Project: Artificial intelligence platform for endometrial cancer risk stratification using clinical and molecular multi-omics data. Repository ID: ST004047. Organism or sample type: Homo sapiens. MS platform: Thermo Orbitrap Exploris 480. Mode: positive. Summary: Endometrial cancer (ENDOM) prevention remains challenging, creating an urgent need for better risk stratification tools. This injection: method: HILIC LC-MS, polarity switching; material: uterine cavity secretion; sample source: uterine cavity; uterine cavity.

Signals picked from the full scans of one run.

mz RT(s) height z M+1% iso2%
455.830 56 8.7e6 - - -
485.356 57 2.4e8 2 53 -
476.842 57 6.4e7 2 43 -
683.474 57 3.4e7 2 82 -
512.872 57 1.5e7 2 42 -
652.411 57 1.4e7 - - -
696.437 57 1.3e7 1 41 12
500.376 57 1.1e7 - - -
487.834 57 8.1e6 - - -
719.502 57 8.0e6 2 65 -
911.660 57 5.1e6 - - -
952.677 57 9.6e7 1 50 16
521.386 57 6.3e7 2 65 -
498.856 57 5.1e7 2 38 -
1024.736 57 1.7e7 1 47 24
195.123 57 1.1e7 1 14 -
495.820 57 7.1e6 2 57 -
507.369 58 2.5e8 2 55 -
996.704 58 7.2e7 1 47 16
543.399 58 7.0e7 2 59 -
534.885 58 1.2e7 2 56 -
509.847 58 1.2e7 2 51 -
1068.762 58 1.1e7 1 61 29
740.463 58 1.0e7 - - -
973.607 58 8.0e6 1 54 24
1017.632 58 6.0e6 1 45 35
245.059 58 5.1e6 - - -
529.382 59 2.6e8 2 56 -
565.412 59 6.2e7 2 60 -
1040.730 59 3.4e7 1 58 20
705.487 59 2.7e7 2 66 -
517.833 59 8.8e6 2 63 -
326.378 59 5.1e6 1 34 -
520.869 59 4.1e7 1 10 -
302.305 59 1.7e7 1 17 -
531.860 59 9.2e6 2 57 -
539.847 59 8.6e6 2 63 -
556.897 59 7.1e6 2 67 -
741.516 59 6.3e6 2 61 -
1084.756 60 1.5e7 1 58 24
521.369 60 1.3e7 2 33 -
784.490 60 8.1e6 1 43 -
553.874 60 7.2e6 2 71 -
551.395 61 1.9e8 2 60 -
542.882 61 2.6e7 2 34 -
282.279 61 5.6e6 - - -
274.274 61 8.5e7 1 20 2
587.424 61 4.5e7 2 64 -
561.859 61 6.7e6 1 32 -
575.885 61 5.8e6 2 57 -
573.408 62 1.4e8 2 55 -
609.437 62 3.0e7 2 63 -
564.895 62 1.3e7 - - -
727.500 62 1.3e7 2 85 -
1128.783 62 6.2e6 1 70 20
583.873 62 5.6e6 2 60 -
261.131 62 5.3e6 - - -
578.910 62 5.3e6 2 53 -
239.149 63 1.8e7 - - -
595.421 64 8.3e7 2 64 -
246.243 64 1.4e7 - - -
586.908 65 7.7e6 - - -
631.450 66 1.6e7 2 71 -
304.300 66 4.4e7 1 21 2
111.055 66 2.6e7 - - -
749.512 68 5.5e6 2 84 -
608.921 68 5.1e6 - - -
283.175 68 1.6e7 - - -
617.434 70 5.3e7 2 68 -
653.965 70 8.1e6 - - -
207.088 71 9.7e6 - - -
327.201 73 1.3e7 - - -
653.463 73 1.2e7 1 29 -
153.066 73 7.8e6 1 8 -
218.212 73 7.6e6 1 15 -
639.949 74 2.4e7 2 44 -
74.097 74 1.9e7 - - -
344.228 74 1.1e7 1 16 -
675.477 75 7.7e6 1 32 -
639.448 76 3.5e7 - - -
388.254 79 1.4e7 1 20 -
371.228 80 7.7e6 1 21 -
250.094 81 1.8e7 1 12 -
298.097 82 2.3e7 1 15 -
661.461 82 2.3e7 2 72 -
74.097 82 2.0e7 - - -
792.590 82 8.9e6 1 53 -
790.575 82 7.7e6 1 51 -
136.062 82 8.6e6 - - -
432.280 83 1.3e7 - - -
326.378 84 5.2e6 1 28 -
111.055 87 3.9e7 1 6 -
102.128 87 7.7e6 - - -
766.574 88 4.5e7 1 49 -
834.600 88 2.9e7 1 51 -
832.584 88 1.5e7 1 51 -
683.474 88 1.2e7 2 81 -
750.543 88 5.2e6 1 37 -
74.097 90 2.3e7 - - -
794.605 92 2.3e7 1 53 22
836.613 92 9.2e6 1 40 27
830.568 92 6.9e6 1 52 -
810.600 94 8.3e7 1 50 -
809.588 94 3.3e7 - - -
476.306 94 1.2e7 1 24 -
74.097 95 2.1e7 1 8 -
724.527 96 6.1e6 1 42 -
808.584 96 7.0e7 - - -
74.097 97 1.9e7 1 9 -
806.569 98 1.1e8 1 53 -
304.300 100 4.2e7 1 20 2
768.590 100 1.9e7 1 46 -
74.097 101 2.1e7 - - -
705.487 102 9.3e6 1 35 -
812.611 104 1.6e7 - - -
804.552 104 1.2e7 1 52 -
86.953 104 9.9e6 - - -
820.525 104 7.1e6 - - -
782.569 104 2.7e8 1 50 -
520.333 104 1.2e7 1 24 6
705.988 104 6.5e6 - - -
87.064 104 5.0e6 - - -
813.618 107 7.0e6 1 31 7
74.096 108 2.2e7 1 6 -
780.553 108 1.7e7 - - -
727.500 110 5.5e6 2 76 -
207.088 111 5.4e6 1 11 -
564.359 114 8.9e6 1 26 -
784.584 115 1.3e8 1 49 -
786.599 115 6.5e7 1 46 16
230.248 118 6.0e6 1 15 -
84.081 120 6.7e6 - - -
226.180 121 3.0e7 1 13 1
84.286 123 6.9e6 - - -
74.097 124 2.0e7 - - -
171.149 125 2.5e7 - - -
111.055 125 1.8e7 - - -
84.081 125 6.3e6 - - -
184.073 126 1.0e7 - - -
758.569 127 2.6e8 1 47 -
756.553 127 1.5e7 1 50 -
84.286 127 9.6e6 - - -
608.385 127 6.7e6 1 31 -
304.300 128 4.0e7 1 23 3
796.524 128 8.7e6 1 47 -
781.555 128 8.3e6 - - -
84.286 129 8.6e6 - - -
74.097 131 2.0e7 - - -
74.097 133 1.9e7 - - -
732.553 136 2.9e7 1 42 23
74.097 137 1.8e7 - - -
730.538 137 7.7e6 1 47 -
652.411 143 5.1e6 1 35 10
74.097 145 1.4e7 - - -
426.358 146 6.9e6 1 30 -
235.129 147 1.1e7 1 11 -
230.248 152 5.9e6 1 16 -
102.128 155 1.3e7 - - -
84.081 155 8.7e6 - - -
818.606 156 6.1e6 1 59 -
766.574 157 4.7e7 1 51 -
834.600 157 3.5e7 1 50 -
74.097 157 1.0e7 - - -
790.576 157 7.9e6 - - -
794.605 157 2.9e7 1 50 -
832.584 157 1.7e7 1 56 -
792.590 157 1.4e7 1 54 -
830.568 157 7.2e6 1 53 -
796.623 157 6.9e6 - - -
86.953 158 9.2e6 - - -
836.614 159 1.5e7 1 51 27
806.569 160 1.6e8 1 52 -
810.600 160 1.6e8 1 48 22
808.584 160 1.3e8 1 46 -
768.589 160 2.8e7 1 50 -
89.619 160 6.6e6 - - -
724.527 160 6.0e6 1 44 16
90.067 160 5.7e6 - - -
86.953 161 1.5e7 - - -
805.555 161 5.3e6 - - -
87.177 163 6.5e6 - - -
782.569 163 4.4e8 1 48 -
184.073 163 3.2e7 1 5 -
780.553 163 2.8e7 1 54 -
150.112 163 1.9e7 1 7 -
813.618 163 1.4e7 1 34 8
804.552 163 9.8e6 - - -
87.064 163 8.3e6 - - -
770.603 163 7.3e6 1 39 -
230.248 164 1.7e7 1 17 -
400.342 164 1.3e7 1 26 -
84.286 164 9.7e6 - - -
784.583 165 2.2e8 1 48 -
786.599 165 1.2e8 1 45 16
87.177 165 7.5e6 - - -
772.583 165 5.4e6 1 48 24
744.590 165 5.3e6 - - -
113.035 166 4.7e7 1 5 1
84.286 167 1.4e7 - - -
756.553 167 2.4e7 1 47 -
